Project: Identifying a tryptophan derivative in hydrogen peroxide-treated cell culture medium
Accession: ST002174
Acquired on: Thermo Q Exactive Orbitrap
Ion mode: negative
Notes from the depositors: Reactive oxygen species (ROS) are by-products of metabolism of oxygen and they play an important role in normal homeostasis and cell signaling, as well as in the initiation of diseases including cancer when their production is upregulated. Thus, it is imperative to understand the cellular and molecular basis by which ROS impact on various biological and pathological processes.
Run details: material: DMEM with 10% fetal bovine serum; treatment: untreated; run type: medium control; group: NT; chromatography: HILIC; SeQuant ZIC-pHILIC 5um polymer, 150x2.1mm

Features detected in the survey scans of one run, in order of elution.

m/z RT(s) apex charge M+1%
188.094 569 3.8e4 - -
120.019 569 3.8e4 - -
146.054 569 3.7e4 - -
98.035 569 3.7e4 - -
237.089 569 3.7e4 - -
142.040 569 3.5e4 - -
154.061 569 3.4e4 - -
252.068 569 3.0e4 - -
239.105 569 3.0e4 - -
138.030 569 2.9e4 - -
156.170 569 2.9e4 - -
231.100 569 2.8e4 - -
257.115 569 2.7e4 - -
187.073 569 2.7e4 - -
209.898 569 2.7e4 - -
176.082 569 2.6e4 - -
241.084 569 2.6e4 - -
203.068 569 2.6e4 - -
107.055 569 2.5e4 - -
182.047 569 2.3e4 - -
192.088 569 2.3e4 - -
220.083 569 2.3e4 - -
287.052 570 1.9e5 - -
104.024 573 3.2e4 - -
256.059 574 7.3e4 - -
112.016 574 5.2e4 - -
288.056 574 2.4e4 - -
188.939 578 6.1e4 - -
194.939 579 1.3e5 - -
156.942 579 7.4e4 - -
162.959 579 7.1e4 - -
308.995 579 6.2e4 - -
122.967 579 5.8e4 - -
139.014 579 3.8e4 - -
228.931 579 3.5e4 - -
222.915 579 3.2e4 - -
234.932 579 3.2e4 - -
180.957 579 3.0e4 - -
172.916 579 2.9e4 - -
334.992 579 2.5e4 - -
